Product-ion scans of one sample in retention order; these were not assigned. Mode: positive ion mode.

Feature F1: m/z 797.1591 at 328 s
Product m/z | 353.043 | 371.056 | 411.045 | 460.954 | 534.963 | 535.970 | 603.032 | 611.036 | 612.029 | 622.398 | 623.035 | 624.044 | 686.058 | 690.080 | 702.094 | 702.125 | 780.141 | 797.165
RelativeIntensity | 5 | 2 | 3 | 2 | 2 | 12 | 7 | 3 | 4 | 2 | 5 | 12 | 9 | 2 | 4 | 1 | 3 | 100

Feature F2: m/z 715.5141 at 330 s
Product m/z | 86.095 | 184.074 | 195.040 | 679.461 | 697.521 | 697.559 | 713.307 | 715.510
RelativeIntensity | 3 | 100 | 5 | 3 | 5 | 5 | 9 | 56

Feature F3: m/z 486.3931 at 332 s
Product m/z | 138.089 | 149.023 | 164.072 | 166.092 | 180.101 | 192.109 | 427.348 | 442.987 | 444.386 | 451.372 | 468.341 | 468.393 | 484.780 | 486.391
RelativeIntensity | 9 | 4 | 11 | 9 | 20 | 3 | 9 | 2 | 62 | 2 | 20 | 2 | 5 | 100

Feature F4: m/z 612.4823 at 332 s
Product m/z | 167.071 | 177.092 | 223.061 | 223.096 | 267.002 | 281.053 | 297.081 | 355.073 | 409.346 | 427.356 | 445.367 | 455.350 | 463.380 | 470.376 | 473.364 | 491.375 | 505.088 | 612.480
RelativeIntensity | 16 | 9 | 6 | 8 | 7 | 24 | 23 | 20 | 7 | 18 | 44 | 8 | 72 | 8 | 21 | 100 | 7 | 47

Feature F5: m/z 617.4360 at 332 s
Product m/z | 467.352 | 485.362 | 557.380 | 599.501 | 617.438
RelativeIntensity | 5 | 29 | 6 | 1 | 100

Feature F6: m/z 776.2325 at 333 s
Product m/z | 207.033 | 221.085 | 223.064 | 267.000 | 281.051 | 297.084 | 299.061 | 341.019 | 355.071 | 371.102 | 389.113 | 415.037 | 429.090 | 445.121 | 503.108 | 519.142 | 741.199 | 776.235
RelativeIntensity | 2 | 2 | 8 | 10 | 22 | 8 | 2 | 20 | 53 | 50 | 3 | 3 | 28 | 31 | 18 | 9 | 20 | 100

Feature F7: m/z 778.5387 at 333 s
Product m/z | 281.051 | 341.020 | 343.017 | 355.070 | 356.072 | 357.070 | 371.103 | 372.103 | 373.100 | 429.090 | 431.089 | 445.122 | 447.119 | 505.107 | 595.473 | 719.464 | 743.199 | 778.539
RelativeIntensity | 9 | 8 | 6 | 19 | 11 | 16 | 18 | 11 | 17 | 8 | 10 | 7 | 13 | 10 | 12 | 14 | 17 | 100

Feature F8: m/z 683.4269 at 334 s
Product m/z | 59.064 | 116.969 | 195.035 | 293.215 | 409.276 | 429.376 | 489.399 | 576.157 | 578.460 | 606.490 | 623.401 | 632.501 | 666.503 | 683.423
RelativeIntensity | 5 | 4 | 100 | 6 | 5 | 3 | 9 | 4 | 5 | 5 | 14 | 4 | 7 | 13

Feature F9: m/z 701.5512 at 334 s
Product m/z | 116.977 | 184.073 | 195.035 | 197.077 | 407.317 | 421.296 | 429.395 | 505.409 | 528.087 | 560.484 | 605.111 | 606.139 | 613.488 | 623.411 | 683.489 | 683.528 | 683.555 | 701.555
RelativeIntensity | 1 | 26 | 8 | 2 | 5 | 4 | 1 | 2 | 3 | 1 | 2 | 7 | 9 | 4 | 4 | 7 | 3 | 100

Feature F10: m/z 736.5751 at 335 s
Product m/z | 145.086 | 277.215 | 400.990 | 407.315 | 421.296 | 462.995 | 475.005 | 489.362 | 551.064 | 577.407 | 577.433 | 585.490 | 595.467 | 613.484 | 683.525 | 701.539 | 719.538 | 736.568
RelativeIntensity | 2 | 2 | 2 | 10 | 10 | 2 | 3 | 5 | 3 | 6 | 3 | 2 | 2 | 16 | 7 | 16 | 3 | 100

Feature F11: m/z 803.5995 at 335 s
Product m/z | 219.174 | 220.178 | 221.180 | 521.351 | 615.495 | 620.476 | 730.467 | 744.471 | 785.586 | 786.532
RelativeIntensity | 100 | 80 | 20 | 5 | 5 | 8 | 3 | 7 | 4 | 34

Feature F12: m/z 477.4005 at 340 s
Product m/z | 59.064 | 85.067 | 135.079 | 149.131 | 305.242 | 431.374 | 477.395
RelativeIntensity | 26 | 2 | 8 | 2 | 6 | 14 | 100

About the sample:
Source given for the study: Homo sapiens/Rattus norvegicus
Sample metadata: method: QTOF positive mode
Data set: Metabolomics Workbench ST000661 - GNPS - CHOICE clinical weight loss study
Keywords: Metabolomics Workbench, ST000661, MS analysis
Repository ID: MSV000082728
